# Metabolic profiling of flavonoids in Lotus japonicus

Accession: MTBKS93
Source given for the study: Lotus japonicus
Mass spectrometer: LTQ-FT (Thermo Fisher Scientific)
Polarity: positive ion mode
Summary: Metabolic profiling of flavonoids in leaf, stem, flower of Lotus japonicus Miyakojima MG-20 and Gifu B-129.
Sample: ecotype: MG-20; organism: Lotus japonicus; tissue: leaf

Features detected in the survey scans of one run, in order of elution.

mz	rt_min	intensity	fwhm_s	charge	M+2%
1284.2613	47.40	3.6e4	45	-	-
1185.6262	47.52	3.1e4	37	-	-
235.1803	47.58	3.9e4	15	-	-
1233.0106	47.58	3.0e4	100	-	-
1232.9686	47.65	4.3e4	22	-	-
1340.3165	47.65	2.8e4	37	-	-
271.1880	47.71	8.3e4	26	-	-
249.2061	47.71	5.9e4	41	1	-
810.4158	47.77	2.6e5	794	2	-
978.4172	47.77	8.5e4	15	1	-
1101.6561	47.77	4.8e4	1242	-	-
1340.4051	47.77	3.6e4	15	-	-
973.4613	47.77	3.4e4	15	-	-
810.3931	47.77	3.4e4	788	2	-
304.6410	47.77	3.1e4	339	-	-
1185.5059	47.83	3.3e4	22	-	-
1284.4694	47.83	3.1e4	30	-	-
1339.9216	47.83	3.0e4	41	-	-
1401.0073	47.83	3.0e4	26	-	-
1127.6919	47.83	2.4e4	728	-	-
1185.6642	47.90	3.2e4	71	-	-
1284.6355	47.90	2.9e4	70	-	-
1284.2185	47.96	3.1e4	41	-	-
376.0333	47.96	2.9e4	30	-	-
1233.1725	48.14	3.4e4	37	-	-
1141.8231	48.14	3.0e4	44	-	-
249.2060	48.20	5.5e4	48	-	-
517.1347	48.20	3.4e4	15	-	-
551.3521	48.27	5.7e4	790	-	-
235.1805	48.27	4.4e4	37	-	-
1185.5861	48.27	2.9e4	33	-	-
271.1880	48.33	7.8e4	29	1	-
266.2326	48.33	5.4e4	22	1	-
1232.8907	48.45	3.4e4	18	-	-
551.8550	48.45	2.5e4	119	-	-
377.0417	48.57	2.9e4	111	-	-
1232.9263	48.57	2.6e4	44	-	-
1284.2605	48.57	2.4e4	11	-	-
379.0388	48.63	2.9e4	59	-	-
380.0325	48.69	5.0e4	137	-	-
249.2060	48.76	5.9e4	15	-	-
433.1133	48.82	7.3e4	26	1	-
378.0306	48.94	3.0e4	89	-	-
712.3162	49.01	1.8e5	19	1	7
707.3609	49.01	1.0e5	22	1	-
249.2061	49.01	5.7e4	30	-	-
728.2812	49.01	4.7e4	19	1	-
1102.6595	49.01	3.2e4	799	-	-
379.0388	49.01	2.6e4	82	-	-
426.2490	49.07	3.1e4	19	-	-
538.1925	49.13	4.2e4	30	-	-
521.1660	49.13	3.1e4	30	-	-
376.0337	49.13	3.0e4	37	-	-
562.3341	49.31	4.1e4	1274	-	-
1124.6822	49.38	9.5e5	1670	1	-
561.8402	49.38	1.4e5	1295	2	-
1124.6415	49.38	1.3e5	1274	-	-
271.1880	49.38	8.3e4	52	-	-
973.5020	49.38	4.8e4	19	1	-
374.5574	49.38	2.6e4	797	3	-
235.1805	49.50	4.4e4	52	-	-
271.1881	49.56	8.1e4	34	-	-
378.0307	49.56	2.6e4	37	-	-
376.0384	49.62	1.6e5	41	-	-
728.2406	49.75	1.8e5	19	1	6
733.1962	49.75	7.8e4	19	1	-
711.2142	49.75	5.8e4	19	1	-
235.1805	49.81	4.2e4	19	-	-
540.6129	49.81	2.4e4	361	-	-
266.2327	49.94	5.4e4	22	-	-
377.0417	49.94	2.6e4	23	-	-
607.2657	50.31	1.0e5	49	1	-
810.9148	51.15	2.5e5	123	-	-
820.9775	51.24	2.9e4	103	1	-
819.9842	51.24	2.7e4	146	-	-
609.2802	51.30	2.6e5	90	1	6
612.8186	51.30	2.4e4	52	2	-
1118.7201	51.35	9.4e4	35	1	22
816.9833	51.39	1.4e5	226	1	61
1101.6506	51.39	6.1e4	103	-	-
815.9899	51.39	4.5e4	150	-	-
308.0006	51.39	3.2e4	19	-	-
309.9976	51.39	3.2e4	21	1	35
609.2676	51.39	3.0e4	65	-	-
378.0351	51.39	2.9e4	32	-	-
405.2078	51.39	2.4e4	131	2	-
810.4132	51.46	2.7e5	172	-	-
812.9890	51.50	5.5e4	150	-	-
811.9181	51.50	3.8e4	95	-	-
1101.6926	51.60	4.8e5	143	1	25
550.8483	51.60	4.7e4	107	2	-
1102.6542	51.60	4.3e4	103	1	-
811.4165	51.79	1.0e5	155	-	-
1360.7547	51.79	2.6e4	38	2	-
841.3733	52.33	3.6e4	197	1	23
841.8748	53.37	3.4e4	128	-	-
